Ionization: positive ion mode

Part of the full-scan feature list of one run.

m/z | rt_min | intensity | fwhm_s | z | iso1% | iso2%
497.308 | 14.24 | 8.2e1 | 7 | - | - | -
531.400 | 14.25 | 2.6e2 | 9 | - | - | -
549.414 | 14.25 | 1.2e2 | 9 | 1 | 48 | -
384.191 | 14.25 | 1.1e2 | 8 | 2 | 30 | -
711.466 | 14.26 | 1.5e2 | 8 | 1 | 40 | -
184.984 | 14.27 | 8.5e1 | 69 | - | - | -
448.258 | 14.28 | 7.6e1 | 6 | - | - | -
616.404 | 14.28 | 7.0e1 | 5 | - | - | -
633.411 | 14.29 | 1.1e2 | 6 | - | - | -
600.412 | 14.29 | 7.6e1 | 5 | - | - | -
617.411 | 14.30 | 7.9e1 | 7 | - | - | -
616.412 | 14.30 | 7.7e1 | 4 | - | - | -
617.420 | 14.31 | 7.9e1 | 5 | - | - | -
599.406 | 14.31 | 7.7e1 | 6 | - | - | -
466.258 | 14.43 | 9.8e1 | 6 | - | - | -
505.247 | 14.43 | 9.0e1 | 7 | - | - | -
270.094 | 14.48 | 1.1e2 | 21 | - | - | -
448.251 | 14.51 | 1.0e2 | 15 | - | - | -
505.254 | 14.53 | 9.0e1 | 7 | - | - | -
448.247 | 14.57 | 8.8e1 | 3 | - | - | -
256.262 | 14.61 | 2.7e2 | 3 | 1 | 19 | -
466.259 | 14.61 | 1.0e2 | 7 | - | - | -
448.254 | 14.62 | 1.1e2 | 7 | - | - | -
184.985 | 14.62 | 7.8e1 | 21 | - | - | -
256.260 | 14.65 | 2.4e2 | 3 | - | - | -
637.300 | 14.67 | 6.4e2 | 4 | 1 | 37 | 9
313.271 | 14.69 | 1.8e2 | 25 | - | - | -
466.268 | 14.70 | 1.1e2 | 5 | - | - | -
541.190 | 14.72 | 1.0e2 | 12 | - | - | -
465.257 | 14.75 | 4.1e2 | 45 | 1 | 29 | -
541.192 | 14.75 | 1.1e2 | 18 | - | - | -
311.256 | 14.76 | 1.5e2 | 43 | 1 | 21 | -
182.961 | 14.77 | 7.1e1 | 3 | - | - | -
447.247 | 14.78 | 4.2e2 | 45 | 1 | 25 | -
270.094 | 14.82 | 1.1e2 | 24 | - | - | -
539.191 | 14.82 | 1.4e2 | 13 | - | - | -
505.251 | 14.82 | 1.4e2 | 34 | - | - | -
539.187 | 14.83 | 1.6e2 | 39 | - | - | -
448.250 | 14.85 | 9.6e1 | 12 | - | - | -
282.276 | 14.87 | 2.2e2 | 6 | 1 | 23 | -
243.886 | 14.89 | 8.2e1 | 6 | - | - | -
505.246 | 14.93 | 1.2e2 | 11 | - | - | -
539.186 | 14.98 | 1.2e2 | 8 | - | - | -
337.167 | 14.99 | 2.2e2 | 5 | - | - | -
339.165 | 14.99 | 7.9e1 | 4 | - | - | -
354.337 | 14.99 | 7.7e1 | 6 | - | - | -
339.160 | 15.00 | 8.6e1 | 5 | 1 | 28 | -
354.331 | 15.00 | 7.6e1 | 5 | - | - | -
182.962 | 15.06 | 1.0e2 | 3 | - | - | -
541.204 | 15.06 | 9.6e1 | 3 | - | - | -
141.982 | 15.09 | 1.1e2 | 4 | - | - | -
140.994 | 15.10 | 9.7e1 | 22 | - | - | -
308.294 | 15.10 | 9.6e1 | 5 | - | - | -
110.017 | 15.11 | 7.5e1 | 54 | - | - | -
143.960 | 15.12 | 1.2e2 | 49 | - | - | -
539.195 | 15.12 | 7.0e1 | 8 | - | - | -
505.253 | 15.12 | 6.9e1 | 11 | - | - | -
184.985 | 15.13 | 1.4e2 | 40 | - | - | -
243.883 | 15.13 | 1.2e2 | 30 | - | - | -
111.013 | 15.15 | 8.7e2 | 68 | - | - | -
115.965 | 15.15 | 7.5e1 | 21 | - | - | -
112.014 | 15.16 | 4.9e2 | 55 | - | - | -
313.272 | 15.16 | 1.6e2 | 11 | - | - | -
112.517 | 15.16 | 1.1e2 | 45 | - | - | -
541.200 | 15.18 | 7.6e1 | 26 | - | - | -
139.987 | 15.20 | 2.4e2 | 54 | - | - | -
182.965 | 15.20 | 1.2e2 | 16 | - | - | -
111.521 | 15.24 | 1.7e2 | 52 | - | - | -
100.011 | 15.25 | 8.2e1 | 47 | - | - | -
589.240 | 15.27 | 8.1e1 | 5 | - | - | -
140.993 | 15.28 | 1.0e2 | 35 | - | - | -
100.507 | 15.29 | 2.8e2 | 52 | - | - | -
507.267 | 15.31 | 1.3e2 | 17 | - | - | -
559.130 | 15.31 | 2.1e2 | 4 | 1 | 49 | -
568.188 | 15.31 | 1.2e2 | 4 | - | - | -
593.269 | 15.32 | 1.2e3 | 4 | 1 | 37 | 9
371.098 | 15.32 | 3.2e2 | 4 | 1 | 31 | -
582.204 | 15.32 | 1.2e2 | 2 | 1 | 59 | 41
554.171 | 15.32 | 1.0e2 | 4 | 1 | 49 | 39
519.138 | 15.32 | 7.3e1 | 4 | 1 | 52 | -
592.267 | 15.33 | 1.1e2 | 4 | - | - | -
313.271 | 15.36 | 1.5e2 | 21 | 1 | 25 | -
141.956 | 15.36 | 7.7e1 | 7 | - | - | -
182.963 | 15.38 | 1.3e2 | 12 | - | - | -
141.982 | 15.38 | 1.2e2 | 8 | - | - | -
507.266 | 15.38 | 1.0e2 | 27 | - | - | -
223.985 | 15.38 | 7.7e1 | 5 | - | - | -
334.309 | 15.42 | 1.0e2 | 4 | 1 | 33 | -
184.984 | 15.42 | 1.4e2 | 18 | - | - | -
243.886 | 15.44 | 1.0e2 | 11 | - | - | -
182.965 | 15.48 | 1.3e2 | 32 | - | - | -
243.884 | 15.55 | 9.4e1 | 16 | - | - | -
141.982 | 15.55 | 8.7e1 | 2 | - | - | -
384.349 | 15.62 | 8.6e1 | 5 | - | - | -
143.960 | 15.67 | 1.0e2 | 31 | - | - | -
338.338 | 15.69 | 3.5e2 | 10 | 1 | 25 | -
384.344 | 15.69 | 1.2e2 | 10 | - | - | -
406.323 | 15.69 | 1.6e2 | 4 | 1 | 27 | -
550.526 | 15.73 | 7.9e1 | 4 | - | - | -
592.572 | 15.78 | 7.2e1 | 4 | - | - | -
